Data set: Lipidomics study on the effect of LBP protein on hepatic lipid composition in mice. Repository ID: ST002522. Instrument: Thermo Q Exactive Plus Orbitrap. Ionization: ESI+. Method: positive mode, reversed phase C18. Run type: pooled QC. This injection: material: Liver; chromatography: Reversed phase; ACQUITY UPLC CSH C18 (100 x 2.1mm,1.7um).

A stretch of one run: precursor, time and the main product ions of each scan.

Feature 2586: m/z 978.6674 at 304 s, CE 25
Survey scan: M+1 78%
```text
- 978.6765 <26%>
- 771.9529 <7%>
- 531.6356 <7%>
- 469.7725 <8%>
- 301.2544 <11%>
- 301.2170 <13%>
- 259.1690 <100%>
- 229.7725 <7%>
- 184.0729 <12%>
- 121.1593 <6%>
- 119.0581 <6%>
- 78.0299 <6%>
```

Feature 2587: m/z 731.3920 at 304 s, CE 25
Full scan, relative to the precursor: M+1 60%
```text
- 551.1490 <4%>
- 301.2345 <7%>
- 226.8691 <8%>
- 226.8470 <4%>
- 184.0731 <12%>
- 111.0918 <100%>
```

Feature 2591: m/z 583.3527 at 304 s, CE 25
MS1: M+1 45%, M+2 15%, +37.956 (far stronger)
```text
- 583.3516 <100%>
- 301.2401 <1%>
- 301.2096 <2%>
- 234.8571 <1%>
- 226.7815 <4%>
- 145.8443 <1%>
- 145.8329 <1%>
- 144.9016 <1%>
- 111.0914 <5%>
```

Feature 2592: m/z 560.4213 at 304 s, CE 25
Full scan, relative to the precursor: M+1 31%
```text
- 88.1124 <100%>
```

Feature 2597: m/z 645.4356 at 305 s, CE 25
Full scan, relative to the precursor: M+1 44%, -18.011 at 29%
```text
- 645.4327 <100%>
- 627.4213 <3%>
- 505.3170 <2%>
- 390.9665 <1%>
- 301.2188 <3%>
- 277.1405 <1%>
- 200.1997 <2%>
```

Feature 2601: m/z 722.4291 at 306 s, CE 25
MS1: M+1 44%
```text
- 102.1278 <100%>
```

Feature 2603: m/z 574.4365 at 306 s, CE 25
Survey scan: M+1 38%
```text
- 102.1278 <100%>
```

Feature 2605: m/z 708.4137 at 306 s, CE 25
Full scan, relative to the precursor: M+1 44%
```text
- 88.1124 <100%>
```

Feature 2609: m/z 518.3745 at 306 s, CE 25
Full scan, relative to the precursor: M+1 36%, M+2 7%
```text
- 473.3167 <85%>
- 459.2470 <24%>
- 417.2541 <100%>
- 361.1914 <91%>
- 305.1294 <5%>
- 104.1071 <19%>
```

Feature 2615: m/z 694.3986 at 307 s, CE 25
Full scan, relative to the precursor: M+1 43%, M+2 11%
```text
- 621.3145 <100%>
- 468.7194 <62%>
- 467.1876 <63%>
- 438.1971 <56%>
- 364.7235 <60%>
- 229.8147 <83%>
- 156.2018 <63%>
```

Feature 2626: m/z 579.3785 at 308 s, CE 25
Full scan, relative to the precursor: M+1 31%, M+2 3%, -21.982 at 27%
```text
- 579.3785 <100%>
- 561.3693 <2%>
- 449.3144 <2%>
- 144.8523 <1%>
- 144.8377 <1%>
```

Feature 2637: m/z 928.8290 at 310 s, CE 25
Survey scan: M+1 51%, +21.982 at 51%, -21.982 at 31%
```text
- 746.1456 <30%>
- 631.5711 <59%>
- 629.5459 <100%>
- 603.5352 <33%>
- 601.5142 <83%>
- 339.2834 <44%>
- 338.2759 <63%>
- 337.8256 <30%>
- 337.2729 <41%>
- 301.2414 <65%>
- 301.2048 <50%>
- 260.8576 <28%>
- 222.2716 <27%>
- 196.0296 <27%>
- 184.0736 <81%>
- 169.8507 <29%>
- 109.1015 <27%>
- 93.0706 <36%>
- 81.0702 <35%>
```

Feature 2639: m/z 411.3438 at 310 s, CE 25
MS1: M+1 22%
```text
- 411.3438 <100%>
- 255.0814 <1%>
- 230.0878 <1%>
- 222.9737 <1%>
- 164.7924 <1%>
- 81.0703 <1%>
- 78.0812 <1%>
```

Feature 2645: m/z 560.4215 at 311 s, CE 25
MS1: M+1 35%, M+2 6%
```text
- 88.1124 <100%>
```

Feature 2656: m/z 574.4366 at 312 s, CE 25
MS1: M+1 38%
```text
- 102.1279 <100%>
```

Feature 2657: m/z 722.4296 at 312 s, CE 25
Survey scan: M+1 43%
```text
- 102.1279 <100%>
```

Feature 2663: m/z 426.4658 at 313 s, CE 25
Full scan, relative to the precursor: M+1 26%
```text
- 426.4652 <100%>
- 355.2623 <2%>
- 301.2248 <2%>
- 95.0491 <2%>
- 85.0286 <3%>
```

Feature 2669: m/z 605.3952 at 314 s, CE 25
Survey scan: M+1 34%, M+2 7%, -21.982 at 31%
```text
- 605.3945 <100%>
- 587.3848 <2%>
- 475.3309 <2%>
```

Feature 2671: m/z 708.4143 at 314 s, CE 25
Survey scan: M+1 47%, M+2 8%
```text
- 607.3905 <6%>
- 551.3254 <6%>
- 495.2630 <4%>
- 88.1124 <100%>
```

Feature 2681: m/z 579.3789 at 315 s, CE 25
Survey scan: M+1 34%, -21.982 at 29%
```text
- 579.3784 <100%>
- 561.3665 <2%>
- 505.3069 <1%>
- 449.3179 <2%>
- 353.0711 <1%>
- 301.2268 <2%>
- 144.8383 <1%>
```

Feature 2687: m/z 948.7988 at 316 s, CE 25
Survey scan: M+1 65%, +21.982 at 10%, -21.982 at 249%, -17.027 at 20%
```text
- 649.5110 <53%>
- 603.5295 <100%>
- 601.5150 <50%>
- 486.5861 <47%>
- 368.0061 <38%>
- 338.2778 <49%>
- 337.2727 <59%>
- 274.9693 <49%>
- 256.9568 <47%>
- 184.0725 <46%>
- 95.0855 <76%>
- 81.0700 <44%>
```

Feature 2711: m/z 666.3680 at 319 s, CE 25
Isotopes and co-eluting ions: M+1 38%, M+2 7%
```text
- 621.3094 <100%>
- 565.2462 <11%>
- 509.1846 <23%>
- 453.1219 <5%>
- 433.1534 <4%>
- 335.1766 <7%>
- 279.1128 <5%>
```

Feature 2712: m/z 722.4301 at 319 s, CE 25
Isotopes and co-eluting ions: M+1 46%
```text
- 102.1279 <100%>
```

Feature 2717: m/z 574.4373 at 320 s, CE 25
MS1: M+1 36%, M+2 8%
```text
- 102.1279 <100%>
```

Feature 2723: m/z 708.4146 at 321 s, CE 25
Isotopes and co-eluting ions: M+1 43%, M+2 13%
```text
- 663.4521 <8%>
- 607.3918 <11%>
- 551.3292 <8%>
- 495.2661 <8%>
- 88.1124 <100%>
```

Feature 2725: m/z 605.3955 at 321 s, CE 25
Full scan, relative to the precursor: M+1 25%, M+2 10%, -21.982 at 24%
```text
- 605.3942 <100%>
- 587.3812 <2%>
- 531.3283 <1%>
- 525.1451 <1%>
- 475.3319 <2%>
- 264.2661 <1%>
- 229.0083 <1%>
- 219.2635 <1%>
- 109.1010 <1%>
```

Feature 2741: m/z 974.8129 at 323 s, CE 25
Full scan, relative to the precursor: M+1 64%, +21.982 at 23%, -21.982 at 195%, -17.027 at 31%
```text
- 863.1279 <45%>
- 765.9368 <48%>
- 755.3514 <46%>
- 398.4720 <41%>
- 302.3196 <52%>
- 301.2247 <100%>
- 109.0361 <49%>
- 102.1279 <80%>
- 88.1125 <62%>
```

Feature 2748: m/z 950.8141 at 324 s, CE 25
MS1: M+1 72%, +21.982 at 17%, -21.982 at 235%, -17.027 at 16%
```text
- 651.5260 <97%>
- 605.5449 <60%>
- 603.5339 <58%>
- 601.5060 <40%>
- 595.3310 <40%>
- 475.7992 <45%>
- 399.3513 <37%>
- 363.2882 <88%>
- 337.2709 <83%>
- 301.2289 <83%>
- 265.2494 <42%>
- 259.1684 <43%>
- 197.2218 <44%>
- 184.0730 <100%>
- 159.1167 <34%>
- 145.1012 <37%>
- 143.8684 <32%>
- 123.1158 <50%>
- 121.1012 <37%>
- 110.9398 <47%>
- 109.1013 <60%>
- 105.0704 <37%>
- 95.0857 <79%>
- 81.0701 <82%>
- 78.0170 <37%>
- 77.9971 <36%>
```

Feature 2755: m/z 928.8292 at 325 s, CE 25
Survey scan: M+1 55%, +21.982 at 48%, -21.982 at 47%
```text
- 861.4593 <40%>
- 646.4918 <50%>
- 631.5642 <100%>
- 629.5508 <79%>
- 601.5143 <79%>
- 340.2896 <44%>
- 339.2842 <60%>
- 338.2734 <70%>
- 337.2711 <78%>
- 301.2266 <59%>
- 293.2105 <33%>
- 226.9771 <65%>
- 184.0732 <53%>
- 114.0747 <33%>
- 109.1015 <37%>
- 95.0851 <40%>
- 81.0703 <51%>
```

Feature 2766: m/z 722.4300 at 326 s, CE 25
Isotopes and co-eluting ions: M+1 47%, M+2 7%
```text
- 102.1279 <100%>
```

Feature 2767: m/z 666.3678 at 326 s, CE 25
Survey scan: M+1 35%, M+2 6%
```text
- 621.3096 <100%>
- 565.2476 <9%>
- 509.1838 <24%>
- 433.1522 <6%>
- 335.1745 <6%>
- 279.1131 <6%>
- 271.2047 <4%>
```

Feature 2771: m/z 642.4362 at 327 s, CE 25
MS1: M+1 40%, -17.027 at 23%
```text
- 555.3226 <14%>
- 192.0555 <8%>
- 119.0855 <100%>
```

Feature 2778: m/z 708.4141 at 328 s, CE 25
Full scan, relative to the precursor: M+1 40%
```text
- 663.4542 <7%>
- 607.3896 <11%>
- 551.3276 <12%>
- 495.2636 <9%>
- 301.2276 <5%>
- 88.1124 <100%>
```

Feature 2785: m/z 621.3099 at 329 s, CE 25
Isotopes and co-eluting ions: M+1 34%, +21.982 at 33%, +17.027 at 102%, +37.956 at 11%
```text
- 621.3058 <82%>
- 565.2462 <21%>
- 509.2720 <5%>
- 509.1844 <100%>
- 453.1217 <44%>
- 433.1529 <15%>
- 397.0576 <6%>
- 335.1763 <23%>
- 301.2310 <6%>
- 279.1139 <33%>
- 271.2050 <23%>
- 237.1457 <4%>
- 223.0514 <31%>
- 215.1427 <11%>
- 213.1629 <5%>
- 159.0803 <5%>
```

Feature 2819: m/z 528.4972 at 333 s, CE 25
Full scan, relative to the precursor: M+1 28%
```text
- 528.4976 <100%>
- 510.4850 <2%>
- 476.6610 <1%>
- 387.2859 <2%>
- 283.2610 <2%>
- 228.2315 <22%>
- 227.2514 <1%>
- 196.1014 <1%>
- 112.0870 <2%>
```

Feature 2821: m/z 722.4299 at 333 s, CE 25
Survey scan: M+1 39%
```text
- 102.1279 <100%>
```

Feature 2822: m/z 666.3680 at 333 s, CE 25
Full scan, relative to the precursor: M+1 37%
```text
- 621.3094 <100%>
- 565.2434 <8%>
- 509.1835 <21%>
- 453.1191 <6%>
- 433.1511 <5%>
- 335.1750 <7%>
- 279.1136 <6%>
- 271.2057 <4%>
```

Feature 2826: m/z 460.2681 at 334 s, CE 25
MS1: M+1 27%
```text
- 415.2094 <8%>
- 281.1374 <4%>
- 135.0802 <26%>
- 119.0856 <100%>
```

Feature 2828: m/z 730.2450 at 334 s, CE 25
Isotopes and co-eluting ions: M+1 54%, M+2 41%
```text
- 553.4523 <34%>
- 301.2372 <100%>
- 275.7694 <31%>
- 184.0735 <86%>
- 88.1119 <35%>
```

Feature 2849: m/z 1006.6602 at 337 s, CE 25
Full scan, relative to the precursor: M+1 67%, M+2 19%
```text
- 803.4312 <14%>
- 765.3815 <14%>
- 747.3735 <32%>
- 731.4150 <26%>
- 711.4449 <14%>
- 709.3211 <42%>
- 691.3109 <56%>
- 675.3509 <23%>
- 655.3775 <17%>
- 653.2589 <93%>
- 635.2482 <100%>
- 619.2869 <19%>
- 599.3214 <57%>
- 581.3146 <34%>
- 563.2254 <35%>
- 543.2581 <55%>
- 527.2992 <38%>
- 525.2468 <37%>
- 487.1951 <90%>
- 471.2373 <54%>
- 469.1837 <46%>
- 415.1746 <79%>
- 377.1952 <69%>
- 321.1318 <64%>
- 301.2354 <12%>
- 259.1687 <20%>
- 219.1738 <32%>
- 149.0593 <18%>
```

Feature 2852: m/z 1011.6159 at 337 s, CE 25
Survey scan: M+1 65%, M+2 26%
```text
- 1011.6141 <100%>
- 733.4291 <1%>
- 509.2032 <1%>
- 252.9232 <1%>
- 252.8911 <1%>
- 219.1749 <1%>
```

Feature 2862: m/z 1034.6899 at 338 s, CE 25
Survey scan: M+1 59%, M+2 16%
```text
- 1034.6909 <89%>
- 927.3801 <28%>
- 915.5822 <26%>
- 783.6655 <25%>
- 635.2502 <32%>
- 627.3134 <56%>
- 515.1886 <44%>
- 415.1715 <38%>
- 311.8099 <23%>
- 259.1687 <100%>
- 184.0741 <26%>
- 104.1067 <20%>
```

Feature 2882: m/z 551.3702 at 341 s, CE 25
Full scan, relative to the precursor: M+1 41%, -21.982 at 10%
```text
- 551.3672 <100%>
- 495.2633 <19%>
- 439.2031 <12%>
- 432.7103 <2%>
- 407.2552 <2%>
- 383.1381 <7%>
- 351.2268 <5%>
- 301.2380 <3%>
- 276.7539 <2%>
- 227.2486 <4%>
- 227.2270 <2%>
- 201.1482 <4%>
- 167.8834 <2%>
- 110.9390 <2%>
- 95.0858 <3%>
```

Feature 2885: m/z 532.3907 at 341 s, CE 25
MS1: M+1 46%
```text
- 487.3324 <84%>
- 431.2698 <100%>
- 375.2067 <91%>
```

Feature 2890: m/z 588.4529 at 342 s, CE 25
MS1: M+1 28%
```text
- 102.1279 <100%>
```

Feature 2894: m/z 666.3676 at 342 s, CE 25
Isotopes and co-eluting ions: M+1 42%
```text
- 621.3093 <100%>
- 565.2469 <10%>
- 509.1840 <24%>
- 453.1207 <6%>
- 433.1522 <6%>
- 335.1746 <5%>
- 279.1153 <4%>
- 271.2050 <5%>
- 184.0732 <4%>
```

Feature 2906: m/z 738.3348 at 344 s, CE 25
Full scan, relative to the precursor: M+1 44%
```text
- 738.3347 <100%>
- 665.7342 <4%>
- 597.4742 <4%>
- 593.3872 <4%>
- 411.2480 <4%>
- 386.1538 <4%>
- 330.0898 <17%>
- 324.1713 <8%>
- 302.0959 <4%>
- 299.9026 <3%>
- 297.1264 <13%>
- 279.1135 <32%>
- 274.0301 <3%>
- 271.2062 <4%>
- 268.1101 <10%>
- 241.0607 <4%>
- 223.0515 <12%>
- 215.1424 <3%>
- 212.0464 <17%>
- 184.0735 <11%>
- 144.8884 <3%>
- 126.0217 <4%>
- 102.1281 <13%>
- 81.0155 <3%>
```

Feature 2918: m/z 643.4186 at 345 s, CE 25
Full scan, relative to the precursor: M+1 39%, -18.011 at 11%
```text
- 643.4176 <100%>
- 639.6456 <1%>
- 625.4052 <2%>
- 573.1191 <1%>
- 569.4139 <2%>
- 503.2935 <2%>
- 475.3005 <1%>
- 447.3041 <1%>
- 403.2822 <2%>
- 331.1866 <2%>
- 313.8622 <1%>
- 313.1661 <1%>
- 277.1400 <2%>
- 264.8484 <1%>
- 221.1143 <2%>
- 217.0965 <1%>
- 191.0674 <4%>
- 160.8487 <1%>
- 135.0415 <1%>
```

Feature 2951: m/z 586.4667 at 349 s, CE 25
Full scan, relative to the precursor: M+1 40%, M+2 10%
```text
- 586.4664 <100%>
- 284.2939 <39%>
```

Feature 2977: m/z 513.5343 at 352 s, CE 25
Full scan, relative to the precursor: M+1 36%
```text
- 513.5342 <45%>
- 284.2939 <100%>
- 256.2627 <98%>
```

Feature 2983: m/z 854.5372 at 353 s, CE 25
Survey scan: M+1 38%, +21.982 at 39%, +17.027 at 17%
```text
- 854.5474 <4%>
- 184.0729 <100%>
- 86.0968 <7%>
```
